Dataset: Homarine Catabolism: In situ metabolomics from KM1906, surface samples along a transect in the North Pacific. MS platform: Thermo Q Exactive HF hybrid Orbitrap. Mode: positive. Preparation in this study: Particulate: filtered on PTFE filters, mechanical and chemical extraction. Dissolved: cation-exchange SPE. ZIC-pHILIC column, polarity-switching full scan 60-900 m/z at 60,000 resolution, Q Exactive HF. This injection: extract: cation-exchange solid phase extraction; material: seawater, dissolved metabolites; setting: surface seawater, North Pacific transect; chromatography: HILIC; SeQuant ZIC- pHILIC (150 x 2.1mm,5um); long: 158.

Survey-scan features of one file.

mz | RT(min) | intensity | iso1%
101.060 | 0.06 | 7.7e5 | -
77.039 | 0.06 | 4.3e5 | -
105.045 | 0.06 | 3.9e5 | -
159.030 | 0.06 | 3.9e5 | -
142.996 | 0.06 | 8.1e4 | -
214.089 | 0.07 | 7.1e7 | 10
231.116 | 0.07 | 9.3e6 | 11
95.050 | 0.07 | 1.7e6 | -
61.040 | 0.07 | 1.5e6 | -
60.045 | 0.07 | 1.4e6 | -
212.074 | 0.07 | 1.1e6 | 10
228.069 | 0.07 | 7.9e5 | 13
102.092 | 0.07 | 6.6e5 | -
89.035 | 0.07 | 5.6e5 | -
210.058 | 0.07 | 4.5e5 | -
217.089 | 0.07 | 3.5e5 | -
230.085 | 0.07 | 2.6e5 | -
226.054 | 0.07 | 1.5e5 | -
91.042 | 0.07 | 1.2e5 | -
99.056 | 0.07 | 1.1e5 | -
113.108 | 0.09 | 1.9e8 | -
74.097 | 0.09 | 1.3e8 | 4
111.092 | 0.09 | 1.1e8 | 6
139.123 | 0.09 | 6.3e7 | -
96.081 | 0.09 | 4.2e7 | -
88.076 | 0.09 | 2.6e7 | 4
132.102 | 0.09 | 2.1e7 | -
114.092 | 0.09 | 1.8e7 | -
116.107 | 0.09 | 1.4e7 | -
98.097 | 0.09 | 1.2e7 | -
159.149 | 0.09 | 1.1e7 | -
112.076 | 0.09 | 9.0e6 | 7
100.112 | 0.09 | 8.4e6 | -
70.066 | 0.09 | 7.0e6 | 4
118.065 | 0.09 | 5.3e6 | 8
102.128 | 0.09 | 4.4e6 | -
87.092 | 0.09 | 4.0e6 | -
130.086 | 0.09 | 3.7e6 | -
131.118 | 0.09 | 3.1e6 | 4
259.147 | 0.09 | 2.9e6 | 14
97.076 | 0.09 | 2.5e6 | -
94.066 | 0.09 | 1.4e6 | -
85.077 | 0.09 | 1.4e6 | -
144.138 | 0.09 | 1.3e6 | -
86.061 | 0.09 | 1.1e6 | -
100.051 | 0.09 | 1.1e6 | -
90.092 | 0.09 | 1.0e6 | -
86.097 | 0.09 | 5.9e5 | -
75.094 | 0.09 | 5.4e5 | -
227.366 | 0.09 | 3.4e5 | -
84.081 | 0.09 | 3.3e5 | -
101.071 | 0.09 | 2.6e5 | -
128.144 | 0.09 | 1.6e5 | -
72.081 | 0.10 | 5.1e7 | 4
128.954 | 0.10 | 1.1e6 | -
80.050 | 0.10 | 5.9e5 | -
99.092 | 0.10 | 5.5e5 | -
122.097 | 0.10 | 3.3e5 | -
145.170 | 0.10 | 3.2e5 | -
117.139 | 0.10 | 3.1e5 | -
62.982 | 0.10 | 2.1e5 | -
225.207 | 0.10 | 2.0e5 | -
397.166 | 0.10 | 2.0e5 | -
273.127 | 0.10 | 1.3e5 | -
186.149 | 0.10 | 1.3e5 | -
73.077 | 0.10 | 9.9e4 | -
396.916 | 0.10 | 8.8e4 | -
89.108 | 0.12 | 8.8e5 | -
104.071 | 0.12 | 5.7e5 | -
107.967 | 0.12 | 1.5e5 | -
93.022 | 0.12 | 1.1e5 | -
144.927 | 0.12 | 8.8e4 | -
339.264 | 0.13 | 3.7e5 | -
383.400 | 0.13 | 2.4e5 | -
125.071 | 0.13 | 1.6e5 | -
324.077 | 0.15 | 3.0e5 | -
520.355 | 0.15 | 1.8e5 | 41
194.085 | 0.16 | 3.4e5 | -
363.088 | 0.18 | 8.7e4 | -
284.197 | 0.20 | 4.7e5 | 14
108.081 | 0.20 | 1.1e5 | -
257.153 | 0.20 | 1.1e5 | -
340.268 | 0.20 | 8.2e4 | -
341.104 | 0.21 | 8.3e5 | -
269.035 | 0.21 | 3.6e5 | -
297.050 | 0.21 | 1.7e5 | -
309.041 | 0.23 | 1.2e5 | -
94.066 | 0.24 | 3.0e5 | -
296.046 | 0.26 | 4.1e6 | -
93.022 | 0.27 | 8.4e4 | -
88.113 | 0.38 | 1.3e5 | -
286.117 | 0.44 | 1.2e5 | -
141.113 | 0.58 | 8.2e4 | -
100.076 | 0.60 | 4.4e5 | 6
112.062 | 0.60 | 1.9e5 | -
212.074 | 0.60 | 1.2e5 | 17
125.071 | 0.66 | 1.9e5 | -
92.037 | 0.69 | 7.2e5 | -
125.071 | 0.83 | 2.0e5 | -
241.059 | 0.86 | 8.7e4 | -
100.076 | 0.97 | 2.6e5 | -
141.113 | 0.97 | 8.4e4 | -
70.066 | 1.08 | 3.1e5 | -
125.071 | 1.13 | 2.0e5 | -
75.100 | 1.35 | 2.2e5 | -
532.440 | 1.46 | 1.4e5 | 38
560.471 | 1.46 | 1.4e5 | 29
432.238 | 1.53 | 3.4e5 | 22
460.270 | 1.53 | 3.1e5 | 29
415.211 | 1.53 | 1.8e5 | 28
70.066 | 1.56 | 3.5e5 | -
264.144 | 1.56 | 1.2e5 | -
159.065 | 1.57 | 2.3e5 | -
101.060 | 1.57 | 1.4e5 | -
62.061 | 1.59 | 1.7e5 | -
236.113 | 1.60 | 5.3e5 | 9
259.148 | 1.62 | 1.3e6 | -
163.075 | 1.64 | 1.3e6 | 11
239.128 | 1.64 | 1.1e6 | 16
284.186 | 1.64 | 5.0e5 | 16
183.078 | 1.64 | 2.5e5 | -
158.154 | 1.64 | 2.0e5 | 13
235.154 | 1.64 | 1.8e5 | 15
367.094 | 1.64 | 1.8e5 | -
272.970 | 1.64 | 1.4e5 | -
230.175 | 1.64 | 1.2e5 | -
98.985 | 1.65 | 1.6e5 | -
202.144 | 1.65 | 1.6e5 | 14
181.122 | 1.65 | 1.3e5 | -
300.217 | 1.65 | 1.0e5 | -
195.138 | 1.65 | 9.6e4 | -
101.060 | 1.67 | 2.3e5 | -
130.159 | 1.67 | 1.4e5 | -
252.181 | 1.67 | 1.4e5 | -
221.138 | 1.67 | 1.3e5 | -
95.050 | 1.67 | 1.2e5 | -
185.117 | 1.67 | 1.1e5 | -
192.138 | 1.67 | 1.1e5 | -
171.102 | 1.67 | 1.1e5 | -
272.185 | 1.67 | 9.5e4 | -
216.159 | 1.67 | 9.4e4 | -
111.081 | 1.67 | 8.3e4 | -
197.154 | 1.67 | 8.2e4 | -
266.196 | 1.67 | 8.0e4 | -
199.181 | 1.68 | 1.1e6 | 11
207.159 | 1.68 | 6.5e5 | 12
217.107 | 1.68 | 5.9e5 | 12
224.186 | 1.68 | 3.4e5 | 10
260.151 | 1.68 | 1.9e5 | -
273.127 | 1.68 | 1.8e5 | -
173.081 | 1.68 | 1.5e5 | -
238.165 | 1.68 | 1.4e5 | -
188.128 | 1.68 | 1.1e5 | -
262.165 | 1.68 | 1.0e5 | -
252.217 | 1.68 | 9.6e4 | -
183.138 | 1.68 | 9.3e4 | -
251.185 | 1.70 | 9.7e5 | 14
124.087 | 1.70 | 6.0e5 | -
119.069 | 1.70 | 2.7e5 | -
234.134 | 1.70 | 2.5e5 | -
153.091 | 1.70 | 1.5e5 | -
115.076 | 1.70 | 1.0e5 | -
169.086 | 1.70 | 9.1e4 | -
230.140 | 1.70 | 8.5e4 | -
296.243 | 1.70 | 7.9e4 | -
163.133 | 1.71 | 6.7e6 | 8
149.060 | 1.71 | 2.9e6 | 9
180.159 | 1.71 | 2.0e6 | 8
211.096 | 1.71 | 1.4e6 | 9
105.034 | 1.71 | 6.9e5 | 7
107.071 | 1.71 | 5.8e5 | -
256.154 | 1.71 | 5.3e5 | 14
228.123 | 1.71 | 2.7e5 | -
208.191 | 1.71 | 2.2e5 | -
144.138 | 1.71 | 1.6e5 | -
200.128 | 1.71 | 9.2e4 | -
233.078 | 1.71 | 8.7e4 | -
89.060 | 1.73 | 2.3e5 | -
89.108 | 1.74 | 2.1e5 | -
170.027 | 1.74 | 1.6e5 | -
169.122 | 1.74 | 1.5e5 | -
91.055 | 1.74 | 1.1e5 | -
230.085 | 1.76 | 5.6e5 | 11
87.092 | 1.76 | 4.0e5 | -
191.128 | 1.76 | 2.0e5 | -
208.154 | 1.76 | 1.7e5 | -
213.160 | 1.76 | 1.4e5 | -
252.066 | 1.76 | 9.0e4 | -
97.065 | 1.76 | 8.8e4 | -
130.123 | 1.76 | 8.8e4 | -
198.149 | 1.76 | 7.9e4 | -
171.149 | 1.77 | 4.2e6 | 9
275.142 | 1.77 | 8.2e5 | 15
212.074 | 1.77 | 2.4e5 | 11
246.170 | 1.77 | 2.3e5 | -
95.024 | 1.77 | 1.4e5 | -
237.170 | 1.77 | 1.3e5 | -
218.139 | 1.77 | 1.1e5 | -
196.170 | 1.79 | 3.9e6 | 13
198.185 | 1.79 | 2.1e6 | 12
